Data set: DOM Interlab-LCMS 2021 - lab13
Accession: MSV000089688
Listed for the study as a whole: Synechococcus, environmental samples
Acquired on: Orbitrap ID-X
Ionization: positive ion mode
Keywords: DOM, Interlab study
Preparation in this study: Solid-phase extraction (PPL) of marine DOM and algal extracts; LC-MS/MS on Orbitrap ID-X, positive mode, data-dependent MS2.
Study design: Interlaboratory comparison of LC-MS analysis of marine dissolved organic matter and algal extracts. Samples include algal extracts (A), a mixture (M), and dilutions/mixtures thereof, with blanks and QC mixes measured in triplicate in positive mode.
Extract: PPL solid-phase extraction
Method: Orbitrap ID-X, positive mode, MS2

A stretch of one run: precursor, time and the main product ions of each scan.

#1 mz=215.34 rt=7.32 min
55.07 (4) | 67.12 (15) | 69.14 (50) | 91.14 (18) | 95.18 (17) | 97.16 (55) | 101.20 (42) | 105.17 (12) | 107.19 (11) | 109.21 (24) | 113.21 (19) | 129.22 (100) | 133.23 (61) | 151.26 (33) | 155.26 (33) | 161.26 (14) | 215.34 (53)

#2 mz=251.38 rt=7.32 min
59.11 (100) | 105.17 (25) | 119.20 (27) | 121.18 (24) | 131.22 (27) | 135.21 (32) | 145.24 (34) | 149.24 (32) | 163.24 (40) | 173.27 (30) | 177.27 (27) | 191.22 (75) | 191.26 (63) | 191.30 (63) | 219.32 (25) | 233.35 (39) | 237.27 (55) | 251.38 (63)

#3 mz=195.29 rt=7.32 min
69.14 (11) | 79.13 (21) | 89.15 (23) | 93.16 (29) | 107.19 (27) | 111.15 (100) | 114.08 (11) | 121.18 (16) | 121.22 (19) | 135.18 (14) | 135.21 (37) | 135.25 (23) | 149.24 (21) | 177.30 (12) | 195.28 (13) | 195.29 (32) | 195.34 (18) | 195.38 (34)

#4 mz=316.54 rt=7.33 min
214.37 (9) | 229.41 (17) | 230.41 (1) | 316.54 (100)

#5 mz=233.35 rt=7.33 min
69.14 (28) | 97.16 (34) | 98.17 (19) | 101.20 (33) | 102.20 (20) | 113.21 (12) | 129.22 (100) | 130.22 (96) | 145.25 (19) | 152.10 (2) | 155.26 (38) | 156.26 (63) | 157.24 (12) | 158.25 (16) | 190.29 (27) | 216.35 (40) | 233.43 (12)

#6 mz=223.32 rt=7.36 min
55.07 (5) | 61.07 (3) | 93.16 (6) | 107.16 (11) | 107.19 (5) | 117.19 (6) | 121.18 (15) | 135.21 (21) | 145.21 (5) | 149.21 (100) | 163.24 (25) | 163.27 (7) | 181.27 (7) | 191.26 (8) | 205.29 (5) | 205.33 (6) | 223.32 (14) | 223.35 (10)

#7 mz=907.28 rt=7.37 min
103.75 (7) | 103.84 (6) | 107.77 (6) | 108.75 (6) | 115.09 (6) | 115.47 (6) | 127.48 (7) | 156.44 (7) | 160.54 (8) | 173.54 (30) | 173.55 (100) | 177.58 (8) | 181.54 (8) | 197.49 (9) | 232.67 (10) | 295.26 (11) | 379.64 (10) | 789.45 (9)

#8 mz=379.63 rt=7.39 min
95.14 (2) | 98.19 (2) | 173.54 (1) | 194.27 (1) | 227.33 (1) | 245.37 (2) | 320.47 (1) | 343.58 (2) | 348.60 (1) | 361.61 (22) | 362.52 (1) | 362.61 (4) | 363.50 (2) | 379.51 (2) | 379.56 (3) | 379.64 (100)

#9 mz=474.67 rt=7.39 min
301.41 (38) | 319.43 (39) | 347.46 (46) | 361.49 (46) | 365.48 (44) | 375.48 (39) | 379.51 (71) | 393.54 (39) | 407.54 (87) | 407.57 (49) | 421.60 (41) | 425.57 (77) | 439.60 (100) | 439.63 (62) | 440.60 (38) | 457.62 (43) | 474.72 (35) | 474.76 (48)

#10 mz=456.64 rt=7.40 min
301.41 (38) | 343.46 (37) | 347.46 (42) | 361.49 (64) | 375.52 (39) | 379.51 (44) | 389.51 (74) | 389.55 (43) | 403.57 (37) | 407.54 (87) | 407.57 (37) | 421.57 (100) | 421.60 (75) | 439.60 (84) | 439.63 (46) | 456.64 (41) | 456.67 (21)

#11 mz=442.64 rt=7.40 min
301.44 (31) | 329.46 (42) | 333.46 (31) | 347.46 (40) | 347.49 (50) | 365.48 (32) | 375.48 (31) | 375.52 (61) | 389.55 (38) | 393.51 (44) | 393.54 (65) | 407.54 (52) | 407.57 (100) | 425.57 (43) | 425.60 (64) | 442.65 (33) | 442.70 (13)

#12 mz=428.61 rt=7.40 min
273.38 (37) | 287.41 (31) | 301.41 (39) | 315.43 (41) | 319.43 (39) | 333.46 (58) | 347.49 (30) | 351.49 (42) | 361.49 (66) | 365.52 (44) | 375.52 (39) | 379.51 (69) | 393.54 (100) | 393.58 (34) | 411.57 (78) | 428.62 (38) | 428.70 (22)

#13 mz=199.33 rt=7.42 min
61.09 (7) | 71.12 (11) | 79.13 (21) | 81.15 (11) | 91.14 (11) | 93.16 (28) | 95.18 (14) | 97.16 (31) | 105.17 (21) | 119.20 (48) | 121.22 (100) | 123.20 (41) | 135.25 (17) | 139.25 (31) | 145.25 (37) | 163.27 (40) | 181.30 (39)

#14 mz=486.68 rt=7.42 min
345.48 (36) | 359.47 (41) | 373.50 (48) | 377.50 (38) | 391.53 (71) | 405.56 (37) | 409.55 (41) | 419.55 (78) | 419.59 (59) | 433.58 (36) | 433.62 (49) | 437.58 (84) | 437.61 (42) | 451.61 (100) | 451.64 (72) | 469.64 (72) | 469.67 (28) | 486.77 (21)

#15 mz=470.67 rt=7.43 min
81.11 (56) | 141.19 (46) | 223.17 (38) | 343.46 (37) | 357.49 (36) | 361.49 (34) | 375.52 (58) | 389.51 (29) | 389.55 (34) | 393.54 (33) | 403.54 (64) | 417.57 (29) | 417.60 (31) | 421.57 (75) | 435.60 (100) | 435.63 (42) | 453.63 (64) | 470.67 (35)

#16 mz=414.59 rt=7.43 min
231.29 (17) | 273.38 (40) | 277.38 (38) | 291.41 (38) | 301.41 (38) | 305.40 (56) | 319.43 (82) | 323.43 (38) | 337.46 (58) | 347.46 (80) | 347.49 (39) | 351.49 (61) | 365.49 (96) | 379.51 (97) | 379.55 (77) | 397.54 (100) | 397.58 (41) | 414.67 (50)

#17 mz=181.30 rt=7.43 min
61.09 (10) | 67.12 (12) | 79.13 (32) | 81.15 (14) | 91.14 (15) | 93.16 (33) | 95.18 (15) | 97.16 (39) | 105.17 (38) | 117.09 (7) | 119.20 (45) | 121.22 (100) | 123.20 (56) | 135.25 (13) | 139.25 (14) | 145.25 (31) | 163.27 (36) | 181.30 (26)

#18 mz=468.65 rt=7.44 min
81.11 (82) | 139.17 (18) | 141.19 (69) | 153.21 (17) | 221.17 (100) | 373.50 (17) | 391.53 (17) | 401.52 (24) | 405.56 (18) | 419.55 (31) | 419.59 (18) | 433.58 (34) | 433.62 (35) | 451.46 (41) | 451.61 (33) | 451.64 (26) | 468.65 (21) | 468.69 (17)

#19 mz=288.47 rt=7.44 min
69.14 (13) | 83.13 (4) | 96.18 (28) | 111.15 (10) | 114.20 (100) | 115.19 (6) | 129.18 (4) | 129.22 (18) | 146.26 (12) | 178.30 (7) | 206.32 (21) | 224.35 (37) | 228.39 (23) | 256.41 (44) | 288.47 (15) | 288.48 (4)

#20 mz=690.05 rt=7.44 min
146.85 (8) | 146.87 (6) | 173.54 (13) | 176.28 (38) | 177.29 (15) | 179.25 (6) | 206.32 (7) | 207.31 (7) | 207.33 (10) | 207.34 (6) | 476.83 (6) | 529.78 (6) | 601.94 (8) | 602.95 (100) | 603.95 (23) | 630.90 (6) | 637.84 (6) | 673.88 (9)

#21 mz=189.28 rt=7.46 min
55.07 (14) | 55.11 (65) | 69.14 (29) | 83.17 (100) | 91.14 (23) | 105.17 (24) | 111.19 (40) | 119.20 (24) | 139.21 (23) | 143.23 (24) | 147.23 (24) | 157.24 (21) | 161.26 (57) | 189.24 (10) | 189.28 (75) | 189.29 (21) | 189.30 (32) | 189.31 (37)

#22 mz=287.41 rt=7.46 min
96.18 (19) | 100.21 (100) | 101.22 (55) | 111.15 (17) | 114.20 (72) | 125.18 (17) | 163.20 (9) | 167.24 (18) | 200.34 (19) | 224.22 (9) | 224.35 (25) | 227.33 (18) | 228.39 (20) | 256.41 (30) | 270.42 (24) | 287.39 (15) | 287.41 (18) | 287.46 (18)

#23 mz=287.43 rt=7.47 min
95.14 (29) | 96.18 (27) | 100.21 (100) | 101.22 (60) | 114.20 (90) | 135.21 (23) | 163.24 (25) | 173.54 (64) | 221.34 (38) | 223.28 (11) | 224.22 (17) | 224.35 (37) | 227.33 (24) | 228.39 (23) | 256.41 (44) | 270.42 (26) | 287.39 (53) | 287.41 (27)

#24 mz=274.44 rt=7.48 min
107.19 (3) | 111.15 (11) | 115.15 (2) | 119.20 (6) | 133.23 (9) | 143.23 (3) | 147.23 (5) | 151.26 (9) | 161.26 (32) | 179.28 (88) | 189.28 (32) | 197.31 (10) | 207.31 (58) | 225.34 (100) | 226.34 (3) | 239.36 (4) | 257.39 (3)

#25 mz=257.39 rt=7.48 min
55.07 (5) | 105.17 (10) | 107.19 (8) | 109.17 (9) | 111.15 (12) | 115.15 (4) | 119.20 (20) | 123.20 (8) | 133.23 (17) | 147.23 (14) | 151.26 (12) | 161.26 (48) | 165.25 (17) | 179.28 (100) | 189.28 (28) | 197.31 (22) | 207.31 (48) | 225.34 (36)

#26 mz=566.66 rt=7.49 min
83.17 (8) | 86.15 (16) | 114.20 (100) | 115.21 (9) | 144.24 (62) | 173.54 (9) | 453.64 (7) | 471.63 (9) | 499.65 (8) | 517.68 (12) | 521.56 (17) | 531.71 (14) | 531.75 (9) | 549.75 (17) | 566.67 (94) | 566.75 (7) | 566.79 (14) | 566.83 (11)

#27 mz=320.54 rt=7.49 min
146.24 (4) | 173.27 (4) | 201.29 (4) | 215.32 (5) | 229.31 (3) | 243.34 (4) | 261.37 (7) | 270.45 (8) | 288.48 (7) | 289.39 (3) | 302.51 (34) | 303.51 (4) | 320.47 (3) | 320.50 (5) | 320.54 (100) | 320.58 (21)

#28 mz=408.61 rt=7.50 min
313.45 (46) | 317.42 (39) | 331.45 (49) | 331.48 (42) | 345.51 (37) | 359.47 (49) | 359.50 (41) | 373.50 (40) | 373.53 (61) | 376.51 (47) | 377.50 (53) | 391.53 (64) | 391.56 (100) | 408.57 (96) | 408.61 (65) | 408.64 (53) | 408.68 (30)

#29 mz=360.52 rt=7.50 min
167.24 (32) | 177.27 (40) | 205.29 (40) | 233.31 (38) | 251.34 (35) | 265.37 (47) | 275.40 (35) | 283.40 (44) | 293.39 (44) | 307.46 (49) | 311.42 (61) | 324.65 (100) | 325.45 (50) | 342.68 (54) | 343.48 (33) | 360.57 (70) | 360.61 (72) | 360.70 (99)

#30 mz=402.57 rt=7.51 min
247.34 (15) | 261.37 (9) | 265.37 (10) | 275.36 (13) | 279.40 (9) | 289.39 (10) | 293.39 (13) | 307.42 (23) | 325.45 (17) | 335.44 (20) | 335.48 (10) | 339.48 (12) | 353.47 (24) | 367.50 (26) | 367.54 (14) | 385.53 (17) | 402.66 (100)

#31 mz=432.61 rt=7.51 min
259.35 (37) | 277.38 (53) | 291.41 (36) | 305.40 (58) | 319.43 (50) | 323.43 (47) | 333.43 (37) | 337.46 (85) | 347.46 (36) | 351.45 (35) | 355.49 (54) | 365.49 (95) | 369.52 (37) | 383.51 (99) | 397.54 (100) | 415.57 (47) | 432.67 (30) | 432.70 (63)

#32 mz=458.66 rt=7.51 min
333.43 (46) | 347.49 (52) | 351.46 (42) | 365.49 (71) | 365.52 (51) | 375.52 (59) | 379.51 (52) | 383.51 (46) | 393.51 (73) | 393.54 (83) | 397.54 (47) | 407.57 (60) | 411.54 (76) | 411.57 (60) | 425.57 (78) | 425.60 (100)

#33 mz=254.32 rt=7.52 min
107.19 (2) | 135.21 (2) | 150.20 (4) | 162.18 (25) | 180.21 (13) | 194.24 (3) | 198.24 (100) | 198.28 (5) | 212.27 (15) | 240.29 (27) | 254.32 (33) | 254.39 (3) | 254.44 (6)

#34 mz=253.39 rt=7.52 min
95.14 (26) | 113.17 (32) | 151.23 (12) | 161.26 (14) | 162.18 (29) | 163.24 (13) | 175.25 (14) | 175.29 (20) | 193.28 (20) | 193.31 (19) | 198.24 (100) | 212.27 (19) | 221.30 (13) | 221.34 (16) | 235.37 (23) | 240.29 (31) | 253.36 (13) | 253.39 (18)

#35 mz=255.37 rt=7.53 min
93.16 (48) | 107.19 (62) | 109.21 (44) | 121.18 (44) | 123.20 (43) | 135.21 (93) | 149.24 (46) | 159.27 (57) | 163.24 (95) | 177.27 (74) | 181.27 (68) | 195.29 (89) | 198.24 (24) | 199.24 (37) | 219.36 (100) | 223.32 (72) | 237.38 (48) | 255.46 (40)

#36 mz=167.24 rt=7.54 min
55.07 (5) | 57.02 (3) | 79.13 (12) | 85.04 (36) | 91.14 (5) | 93.16 (11) | 95.14 (4) | 97.16 (12) | 103.07 (8) | 107.19 (8) | 109.17 (5) | 121.10 (4) | 121.22 (4) | 125.18 (11) | 139.21 (100) | 149.24 (5) | 167.24 (28) | 167.27 (7)

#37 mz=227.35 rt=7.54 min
55.07 (13) | 79.13 (22) | 81.15 (25) | 91.14 (22) | 93.16 (29) | 107.19 (32) | 121.18 (21) | 121.22 (32) | 123.20 (23) | 125.22 (31) | 131.22 (34) | 149.24 (43) | 153.24 (42) | 167.24 (21) | 167.27 (50) | 195.29 (64) | 213.19 (69) | 227.44 (100)

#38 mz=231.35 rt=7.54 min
93.16 (8) | 97.16 (14) | 106.07 (8) | 121.18 (9) | 125.18 (18) | 139.21 (76) | 143.23 (12) | 149.21 (9) | 150.10 (7) | 167.24 (100) | 171.25 (9) | 171.29 (12) | 173.54 (10) | 185.28 (8) | 199.29 (8) | 203.31 (8) | 231.33 (19) | 231.37 (11)

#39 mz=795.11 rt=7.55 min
153.09 (9) | 172.30 (12) | 173.54 (100) | 173.55 (22) | 181.25 (9) | 182.45 (8) | 184.84 (8) | 192.83 (9) | 222.74 (9) | 263.54 (10) | 286.52 (12) | 308.53 (13) | 378.84 (11) | 397.54 (13) | 407.10 (9) | 417.15 (10) | 417.52 (13) | 501.66 (10)

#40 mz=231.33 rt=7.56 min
93.16 (16) | 97.16 (21) | 106.07 (12) | 107.19 (11) | 111.19 (11) | 121.18 (20) | 125.18 (25) | 139.21 (60) | 143.23 (20) | 149.21 (17) | 150.10 (8) | 157.26 (17) | 167.24 (100) | 171.25 (17) | 171.29 (20) | 185.26 (12) | 231.33 (27) | 231.37 (20)

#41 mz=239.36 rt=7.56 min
83.13 (17) | 85.11 (100) | 95.18 (32) | 97.16 (33) | 107.19 (39) | 121.19 (18) | 123.17 (4) | 125.22 (77) | 137.23 (59) | 139.21 (31) | 153.24 (17) | 161.26 (31) | 163.24 (28) | 179.28 (50) | 197.31 (20) | 203.31 (19) | 221.34 (46) | 239.37 (39)

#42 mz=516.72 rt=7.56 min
173.54 (44) | 373.50 (40) | 377.50 (40) | 391.53 (38) | 401.52 (36) | 419.55 (46) | 423.55 (44) | 423.59 (42) | 433.58 (61) | 451.57 (36) | 451.61 (100) | 452.61 (64) | 465.64 (51) | 469.63 (50) | 470.64 (45) | 483.63 (45) | 483.67 (86) | 484.67 (43)

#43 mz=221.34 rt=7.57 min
69.10 (16) | 85.11 (52) | 93.16 (29) | 95.18 (27) | 105.17 (32) | 119.20 (27) | 120.20 (23) | 121.18 (59) | 133.23 (37) | 135.21 (18) | 137.23 (89) | 161.22 (17) | 161.26 (76) | 163.24 (53) | 175.29 (22) | 179.28 (52) | 203.31 (35) | 221.34 (100)

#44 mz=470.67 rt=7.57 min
299.42 (33) | 345.48 (45) | 359.50 (48) | 377.50 (35) | 377.53 (51) | 387.53 (39) | 405.52 (35) | 405.56 (76) | 409.56 (35) | 419.59 (37) | 423.55 (51) | 423.58 (58) | 437.58 (55) | 437.61 (100) | 438.62 (32) | 454.71 (36) | 455.64 (44)

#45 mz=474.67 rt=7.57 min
319.43 (44) | 347.46 (69) | 361.49 (56) | 365.48 (53) | 379.51 (73) | 389.55 (44) | 393.54 (45) | 397.54 (53) | 407.54 (100) | 407.57 (63) | 421.57 (42) | 421.60 (52) | 425.57 (80) | 439.60 (94) | 439.63 (78) | 457.62 (46) | 474.72 (36) | 474.76 (37)

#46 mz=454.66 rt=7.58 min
299.42 (32) | 341.48 (31) | 345.48 (40) | 359.50 (64) | 363.50 (28) | 377.53 (35) | 387.53 (50) | 391.56 (34) | 401.56 (36) | 405.52 (38) | 405.56 (65) | 419.55 (29) | 419.59 (100) | 437.58 (42) | 437.61 (85) | 438.61 (28) | 454.66 (41) | 454.69 (18)

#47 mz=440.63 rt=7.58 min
285.39 (30) | 313.42 (30) | 317.45 (30) | 331.45 (37) | 345.48 (54) | 359.51 (27) | 363.50 (40) | 373.50 (50) | 377.53 (39) | 391.53 (74) | 405.56 (77) | 405.59 (41) | 408.57 (32) | 423.58 (100) | 423.62 (30) | 440.63 (52) | 440.67 (17)

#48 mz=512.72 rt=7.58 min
385.51 (42) | 399.54 (46) | 403.54 (46) | 417.53 (35) | 417.57 (68) | 431.56 (38) | 435.60 (35) | 445.59 (82) | 445.63 (42) | 446.59 (37) | 449.63 (39) | 459.62 (35) | 459.66 (45) | 463.62 (79) | 477.65 (100) | 477.69 (63) | 478.65 (39) | 495.68 (67)

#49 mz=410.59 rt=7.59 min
273.38 (37) | 287.41 (39) | 301.41 (38) | 315.43 (54) | 333.46 (54) | 343.46 (37) | 347.49 (42) | 361.49 (64) | 375.52 (66) | 375.55 (33) | 378.53 (35) | 393.54 (100) | 393.58 (36) | 393.66 (47) | 410.55 (30) | 410.59 (51) | 410.63 (43)

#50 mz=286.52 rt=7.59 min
67.12 (3) | 69.14 (4) | 109.21 (10) | 114.24 (92) | 119.20 (3) | 137.23 (4) | 154.28 (41) | 172.30 (100) | 173.31 (3) | 173.54 (4) | 181.27 (3) | 191.30 (3) | 254.39 (4) | 269.41 (3) | 286.50 (3) | 286.52 (12)

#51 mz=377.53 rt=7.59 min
173.54 (22) | 239.34 (22) | 257.37 (22) | 271.40 (22) | 285.39 (19) | 299.42 (20) | 317.45 (22) | 318.45 (19) | 345.48 (22) | 346.47 (20) | 359.50 (19) | 359.59 (32) | 361.52 (20) | 377.50 (41) | 377.53 (36) | 377.62 (100)

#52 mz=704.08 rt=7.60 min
83.13 (2) | 96.28 (2) | 115.19 (2) | 142.67 (1) | 170.29 (2) | 173.54 (5) | 190.31 (13) | 207.27 (1) | 220.35 (12) | 248.37 (9) | 273.38 (2) | 615.98 (19) | 616.98 (9) | 637.81 (2) | 669.91 (2) | 686.98 (2) | 704.01 (3) | 704.08 (100)

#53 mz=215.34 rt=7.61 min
69.14 (44) | 71.12 (11) | 95.18 (21) | 97.16 (53) | 101.20 (38) | 109.17 (5) | 109.21 (5) | 113.21 (19) | 119.20 (9) | 123.20 (7) | 129.22 (100) | 137.23 (17) | 155.26 (57) | 157.24 (5) | 165.25 (9) | 197.31 (15)

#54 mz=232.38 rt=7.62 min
55.07 (5) | 69.14 (23) | 94.17 (11) | 95.18 (15) | 97.16 (37) | 101.20 (30) | 106.07 (6) | 112.19 (9) | 113.21 (18) | 129.22 (100) | 137.23 (10) | 139.21 (18) | 140.22 (44) | 155.26 (87) | 157.24 (10) | 168.24 (27) | 197.31 (30) | 215.34 (33)

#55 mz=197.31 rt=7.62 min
55.07 (5) | 67.12 (18) | 81.15 (13) | 91.14 (20) | 93.16 (21) | 95.14 (16) | 95.18 (43) | 109.17 (79) | 109.21 (15) | 119.20 (59) | 123.17 (14) | 123.20 (52) | 137.20 (20) | 137.23 (100) | 147.23 (12) | 165.25 (32) | 179.28 (12) | 197.31 (29)

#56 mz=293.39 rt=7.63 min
101.16 (52) | 154.20 (13) | 159.24 (33) | 173.27 (47) | 187.26 (39) | 187.30 (32) | 201.25 (18) | 201.29 (42) | 215.32 (43) | 219.32 (34) | 233.31 (29) | 233.35 (75) | 247.38 (30) | 261.37 (38) | 275.40 (41) | 293.40 (52) | 293.43 (84) | 293.52 (100)

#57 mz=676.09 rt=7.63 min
112.22 (7) | 153.21 (3) | 156.26 (21) | 173.54 (24) | 189.28 (3) | 201.31 (6) | 484.79 (3) | 531.71 (3) | 555.92 (3) | 581.76 (3) | 591.83 (3) | 609.78 (4) | 615.03 (3) | 658.06 (16) | 658.94 (4) | 659.07 (12) | 675.99 (3) | 676.09 (100)

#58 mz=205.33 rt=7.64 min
91.14 (14) | 105.17 (13) | 117.19 (22) | 119.20 (17) | 131.22 (35) | 145.21 (18) | 145.24 (47) | 146.85 (6) | 149.17 (5) | 149.21 (15) | 149.24 (12) | 159.24 (12) | 159.27 (25) | 163.27 (18) | 177.30 (12) | 187.30 (28) | 205.29 (21) | 205.33 (100)

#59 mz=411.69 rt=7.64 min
98.19 (2) | 173.54 (4) | 201.31 (3) | 244.45 (2) | 258.44 (2) | 317.45 (4) | 335.48 (2) | 345.48 (3) | 349.51 (2) | 363.50 (5) | 375.64 (5) | 377.53 (6) | 380.51 (3) | 393.66 (30) | 394.67 (6) | 395.53 (2) | 395.56 (5) | 411.69 (100)

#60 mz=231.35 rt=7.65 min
55.07 (7) | 79.13 (3) | 83.17 (6) | 93.16 (31) | 95.18 (2) | 111.19 (24) | 121.18 (12) | 139.21 (100) | 153.24 (4) | 167.24 (58) | 171.27 (4) | 185.26 (3) | 199.29 (5)
